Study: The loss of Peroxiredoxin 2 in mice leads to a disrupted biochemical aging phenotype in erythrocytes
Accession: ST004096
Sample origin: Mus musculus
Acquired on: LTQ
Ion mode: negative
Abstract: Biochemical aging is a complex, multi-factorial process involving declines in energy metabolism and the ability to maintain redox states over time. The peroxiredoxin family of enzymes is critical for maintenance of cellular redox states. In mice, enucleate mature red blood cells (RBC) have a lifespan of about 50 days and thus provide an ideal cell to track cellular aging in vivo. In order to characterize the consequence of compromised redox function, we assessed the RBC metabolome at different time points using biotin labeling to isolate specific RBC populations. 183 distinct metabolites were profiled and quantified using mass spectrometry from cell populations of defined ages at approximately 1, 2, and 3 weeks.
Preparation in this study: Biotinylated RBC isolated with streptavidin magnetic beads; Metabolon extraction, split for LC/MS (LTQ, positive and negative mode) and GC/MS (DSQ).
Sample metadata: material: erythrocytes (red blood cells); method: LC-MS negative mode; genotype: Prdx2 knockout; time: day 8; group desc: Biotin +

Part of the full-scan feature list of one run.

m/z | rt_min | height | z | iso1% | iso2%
338.7 | 3.55 | 1.4e3 | - | - | -
280.7 | 3.56 | 2.4e3 | - | - | -
350.3 | 3.56 | 1.5e3 | - | - | -
460.6 | 3.56 | 1.4e3 | - | - | -
372.1 | 3.57 | 2.6e3 | - | - | -
424.6 | 3.57 | 1.8e3 | - | - | -
362.9 | 3.58 | 2.0e3 | - | - | -
433.8 | 3.58 | 1.7e3 | - | - | -
498.7 | 3.58 | 1.6e3 | - | - | -
396.1 | 3.58 | 1.3e3 | - | - | -
394.8 | 3.58 | 1.3e3 | - | - | -
333.6 | 3.58 | 2.7e3 | - | - | -
266.5 | 3.58 | 2.5e3 | - | - | -
252.2 | 3.58 | 2.0e3 | - | - | -
518.1 | 3.59 | 2.1e3 | - | - | -
505.7 | 3.59 | 1.6e3 | - | - | -
469.1 | 3.60 | 5.6e3 | 1 | 33 | -
510.1 | 3.60 | 1.8e3 | - | - | -
366.5 | 3.60 | 1.7e3 | - | - | -
398.6 | 3.60 | 1.5e3 | - | - | -
480.5 | 3.60 | 1.5e3 | - | - | -
503.0 | 3.60 | 1.4e3 | - | - | -
603.6 | 3.60 | 1.3e3 | - | - | -
242.2 | 3.61 | 5.4e3 | - | - | -
303.7 | 3.61 | 4.0e3 | - | - | -
300.2 | 3.61 | 2.2e3 | - | - | -
491.2 | 3.61 | 1.6e3 | - | - | -
305.2 | 3.61 | 1.4e3 | - | - | -
330.6 | 3.62 | 3.3e3 | - | - | -
327.0 | 3.62 | 1.9e3 | - | - | -
512.9 | 3.62 | 1.7e3 | - | - | -
472.4 | 3.62 | 1.4e3 | - | - | -
443.0 | 3.62 | 1.4e3 | - | - | -
401.2 | 3.62 | 2.4e3 | - | - | -
268.3 | 3.62 | 2.0e3 | - | - | -
308.7 | 3.62 | 1.8e3 | - | - | -
423.8 | 3.62 | 1.4e3 | - | - | -
421.5 | 3.62 | 1.3e3 | - | - | -
221.1 | 3.63 | 5.7e3 | - | - | -
334.0 | 3.63 | 4.0e3 | - | - | -
224.1 | 3.63 | 3.0e3 | - | - | -
400.5 | 3.63 | 2.3e3 | - | - | -
513.9 | 3.63 | 1.9e3 | - | - | -
402.9 | 3.63 | 1.6e3 | - | - | -
381.4 | 3.63 | 1.6e3 | - | - | -
434.4 | 3.64 | 2.2e3 | - | - | -
356.3 | 3.64 | 2.0e3 | - | - | -
456.3 | 3.64 | 1.8e3 | 1 | 47 | -
222.2 | 3.64 | 1.8e3 | - | - | -
388.4 | 3.64 | 1.5e3 | - | - | -
372.9 | 3.65 | 2.3e3 | - | - | -
524.2 | 3.65 | 2.1e3 | - | - | -
418.6 | 3.65 | 2.1e3 | - | - | -
206.3 | 3.65 | 2.1e3 | - | - | -
226.2 | 3.65 | 1.9e3 | - | - | -
302.4 | 3.65 | 1.5e3 | - | - | -
517.5 | 3.65 | 1.5e3 | - | - | -
474.4 | 3.65 | 1.5e3 | - | - | -
258.2 | 3.65 | 1.3e3 | - | - | -
325.4 | 3.65 | 5.3e3 | - | - | -
326.4 | 3.65 | 2.7e3 | - | - | -
358.7 | 3.65 | 1.6e3 | - | - | -
378.4 | 3.65 | 1.4e3 | - | - | -
431.2 | 3.65 | 1.4e3 | - | - | -
325.1 | 3.66 | 4.7e3 | - | - | -
450.8 | 3.66 | 1.7e3 | - | - | -
492.3 | 3.66 | 1.4e3 | - | - | -
474.7 | 3.66 | 1.3e3 | - | - | -
397.0 | 3.67 | 1.9e3 | - | - | -
280.4 | 3.67 | 1.9e3 | - | - | -
515.9 | 3.67 | 1.3e3 | - | - | -
372.5 | 3.68 | 3.6e3 | - | - | -
417.9 | 3.68 | 2.7e3 | - | - | -
481.4 | 3.68 | 1.5e3 | - | - | -
287.1 | 3.68 | 2.0e3 | - | - | -
452.0 | 3.68 | 1.6e3 | - | - | -
400.4 | 3.69 | 2.3e3 | - | - | -
484.6 | 3.69 | 1.4e3 | - | - | -
528.7 | 3.69 | 1.3e3 | - | - | -
328.7 | 3.70 | 3.3e3 | - | - | -
342.8 | 3.70 | 2.4e3 | - | - | -
386.8 | 3.70 | 1.7e3 | - | - | -
423.4 | 3.70 | 1.5e3 | - | - | -
618.7 | 3.70 | 1.4e3 | - | - | -
315.1 | 3.71 | 2.1e3 | - | - | -
448.7 | 3.71 | 1.6e3 | - | - | -
395.6 | 3.71 | 1.3e3 | - | - | -
489.8 | 3.71 | 1.3e3 | - | - | -
364.3 | 3.71 | 4.4e3 | - | - | -
156.3 | 3.71 | 3.1e3 | - | - | -
264.3 | 3.71 | 2.5e3 | - | - | -
490.6 | 3.71 | 2.1e3 | - | - | -
371.9 | 3.71 | 1.8e3 | - | - | -
302.8 | 3.71 | 1.5e3 | - | - | -
355.1 | 3.71 | 1.5e3 | - | - | -
370.4 | 3.71 | 1.5e3 | - | - | -
313.0 | 3.72 | 2.3e3 | - | - | -
376.0 | 3.72 | 1.6e3 | - | - | -
461.1 | 3.72 | 1.6e3 | - | - | -
449.7 | 3.72 | 1.4e3 | - | - | -
